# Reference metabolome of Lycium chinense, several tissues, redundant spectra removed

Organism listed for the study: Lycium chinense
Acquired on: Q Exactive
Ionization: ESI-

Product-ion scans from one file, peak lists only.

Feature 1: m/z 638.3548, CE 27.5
59.0138[2%] / 61.9883[100%] / 78.9591[2%] / 277.2170[1%]

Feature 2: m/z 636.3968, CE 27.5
61.9883[100%] / 78.9592[2%] / 171.1031[2%] / 255.2336[2%]

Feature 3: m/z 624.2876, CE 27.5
61.9883[100%] / 80.9651[2%]

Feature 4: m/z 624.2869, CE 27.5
59.0138[1%] / 61.9883[100%] / 80.9651[1%]

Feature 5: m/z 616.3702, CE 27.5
61.9883[100%] / 69.0573[1%] / 78.9591[2%] / 152.9964[1%] / 206.8622[1%] / 228.0443[1%]
255.2325[2%]

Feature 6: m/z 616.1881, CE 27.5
61.9883[100%] / 191.0563[2%] / 323.1347[2%] / 424.1595[1%]

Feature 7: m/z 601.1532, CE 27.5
61.9882[1%] / 107.0363[1%] / 108.0204[2%] / 126.0310[2%] / 128.0355[4%] / 133.0156[17%]
150.0421[100%] / 151.0456[1%] / 156.9989[1%] / 282.0843[100%] / 283.0877[3%] / 286.0947[1%]
318.0612[16%] / 318.1188[1%]

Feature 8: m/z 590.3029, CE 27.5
59.0137[2%] / 61.9883[100%] / 71.0139[1%] / 88.9883[1%] / 120.0124[3%] / 189.0706[1%]
191.0565[2%] / 486.7827[1%]

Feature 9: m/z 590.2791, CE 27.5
61.9883[3%] / 120.0125[100%]

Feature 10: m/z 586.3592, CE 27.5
61.9883[100%] / 109.9809[6%] / 131.1235[6%] / 135.8717[5%] / 171.1017[7%] / 320.1602[7%]
424.2929[6%]

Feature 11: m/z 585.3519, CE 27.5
61.9883[100%] / 78.9590[1%] / 283.2634[2%] / 508.3411[1%]

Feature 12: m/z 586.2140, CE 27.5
61.9883[100%]

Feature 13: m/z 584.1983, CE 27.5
61.9883[100%] / 137.0246[1%] / 165.0191[2%] / 191.0565[1%]

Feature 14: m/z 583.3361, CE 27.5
59.0138[2%] / 61.9883[100%] / 78.9591[4%] / 152.9958[1%] / 281.2478[2%] / 506.3246[1%]

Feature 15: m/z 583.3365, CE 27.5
61.9883[100%] / 281.2486[3%] / 282.2519[1%]

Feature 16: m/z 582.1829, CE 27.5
61.9883[100%] / 69.5009[3%]

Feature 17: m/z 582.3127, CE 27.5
61.9883[100%] / 96.9601[8%] / 191.0565[1%]

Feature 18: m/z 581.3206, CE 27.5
61.9883[100%] / 279.2331[2%] / 504.3093[1%]

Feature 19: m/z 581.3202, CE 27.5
61.9883[100%] / 279.2328[3%] / 280.2359[2%]

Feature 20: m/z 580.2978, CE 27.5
61.9883[100%]

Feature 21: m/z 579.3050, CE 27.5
61.9883[100%] / 78.9592[1%] / 277.2172[2%] / 502.2935[1%]

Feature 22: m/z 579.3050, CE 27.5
61.9883[100%] / 277.2173[2%] / 278.2193[1%]

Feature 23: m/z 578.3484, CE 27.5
61.9883[100%] / 64.9890[18%] / 95.0108[17%] / 117.8869[19%] / 167.8585[22%] / 339.2321[27%]
515.3525[33%] / 570.9417[23%]

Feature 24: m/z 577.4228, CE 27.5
59.0138[2%] / 61.9884[1%] / 78.9591[1%] / 277.2172[100%] / 278.2208[7%] / 279.2328[1%]
577.4241[42%]

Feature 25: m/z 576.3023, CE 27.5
61.9883[100%] / 80.9652[1%]

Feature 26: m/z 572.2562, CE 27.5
61.9883[100%] / 96.9602[3%] / 572.2632[2%]

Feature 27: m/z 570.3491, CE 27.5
61.9883[100%] / 96.9602[2%]

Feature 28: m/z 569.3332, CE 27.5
59.0138[100%] / 61.9883[4%] / 71.0139[2%] / 73.0297[1%] / 101.0243[1%] / 113.0248[1%]
161.0458[1%] / 467.2968[3%]

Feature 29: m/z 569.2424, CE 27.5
61.9883[11%] / 79.9574[4%] / 96.9601[100%] / 569.2423[59%]

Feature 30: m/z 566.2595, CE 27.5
59.0135[3%] / 61.9883[100%] / 71.0140[4%] / 78.9590[18%] / 96.9602[4%] / 96.9699[5%]
115.9206[3%] / 152.9958[21%] / 153.9989[3%] / 241.0125[4%] / 249.1861[5%] / 250.1898[7%]
315.0484[3%] / 481.2803[26%]

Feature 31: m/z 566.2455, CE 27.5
61.9883[100%]

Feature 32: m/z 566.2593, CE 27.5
59.0137[2%] / 61.9883[100%] / 71.0138[3%] / 78.9590[5%] / 85.0295[2%] / 101.0245[2%]
113.0247[1%] / 152.9959[7%] / 249.1865[1%] / 250.1900[2%] / 303.2324[2%] / 481.2805[26%]
482.2830[3%] / 566.2524[14%]

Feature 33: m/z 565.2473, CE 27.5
79.9574[2%] / 96.9601[100%] / 565.2459[2%]

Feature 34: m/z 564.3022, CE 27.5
59.0138[3%] / 61.9883[100%] / 70.9291[3%] / 85.0294[2%] / 93.0345[10%] / 94.0377[3%]
135.0449[7%] / 136.0484[4%] / 173.0454[12%] / 174.0488[4%] / 191.0561[15%] / 192.0594[5%]
328.1631[2%] / 372.1532[3%]

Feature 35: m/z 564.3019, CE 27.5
61.9883[100%] / 69.3519[2%]

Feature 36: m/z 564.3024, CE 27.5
61.9883[100%]

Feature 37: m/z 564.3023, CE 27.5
61.9883[100%]

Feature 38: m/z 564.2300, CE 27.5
59.0138[1%] / 61.9883[100%]

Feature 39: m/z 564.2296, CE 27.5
59.0139[1%] / 61.9883[100%]

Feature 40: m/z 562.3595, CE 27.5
60.9912[3%] / 61.9883[100%] / 78.9590[13%] / 100.8562[2%] / 131.0522[3%] / 152.9965[13%]
171.1024[9%] / 255.2330[18%] / 356.6628[3%] / 391.2249[6%] / 553.5197[3%]

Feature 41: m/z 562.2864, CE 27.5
61.9883[100%]

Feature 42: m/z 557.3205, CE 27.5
61.9883[100%] / 255.2329[2%]

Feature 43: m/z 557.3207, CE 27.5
61.9883[100%] / 152.9957[1%] / 255.2328[2%]

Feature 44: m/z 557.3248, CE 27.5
71.0172[100%] / 111.9229[47%] / 169.8463[48%] / 239.8066[48%] / 503.2133[81%]

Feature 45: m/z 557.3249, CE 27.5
69.6593[100%] / 69.6634[57%] / 266.2821[30%] / 286.5895[33%]

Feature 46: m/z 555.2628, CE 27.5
79.9574[3%] / 96.9601[100%] / 457.1907[1%] / 555.2630[52%]

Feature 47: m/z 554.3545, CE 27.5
59.0138[1%] / 61.9883[100%] / 96.9603[2%]

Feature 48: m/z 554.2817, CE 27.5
61.9883[100%]

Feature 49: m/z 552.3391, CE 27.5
61.9883[100%] / 96.9601[3%]

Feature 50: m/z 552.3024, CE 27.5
59.0138[3%] / 61.9883[100%] / 78.9590[5%] / 80.9652[2%] / 168.0430[2%] / 242.0800[7%]
253.2177[4%] / 254.2218[1%] / 478.2941[5%]

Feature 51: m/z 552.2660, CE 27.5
61.9883[100%]

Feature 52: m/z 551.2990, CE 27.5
61.9881[84%] / 78.9589[86%] / 80.9646[88%] / 93.8670[74%] / 136.9750[78%] / 152.9959[100%]
178.1579[88%] / 225.1466[92%] / 277.0833[74%] / 320.3198[78%] / 410.2173[84%] / 440.3737[78%]

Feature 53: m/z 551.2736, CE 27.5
61.9883[100%] / 96.9601[1%] / 249.1865[2%]

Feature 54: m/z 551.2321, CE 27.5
79.9574[2%] / 96.9601[100%] / 551.2311[2%]

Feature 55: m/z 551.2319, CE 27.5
79.9574[2%] / 96.9601[100%] / 551.2322[2%]

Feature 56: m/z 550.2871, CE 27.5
61.9883[100%] / 69.9800[1%]

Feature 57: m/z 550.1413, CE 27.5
61.9883[100%]

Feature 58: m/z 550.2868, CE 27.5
61.9883[100%] / 69.3024[1%] / 69.3066[2%]

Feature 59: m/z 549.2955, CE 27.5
78.9591[9%] / 79.9574[3%] / 96.9601[100%]

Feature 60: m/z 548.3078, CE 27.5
61.9883[100%] / 69.2456[1%] / 69.2499[1%] / 98.2030[1%]
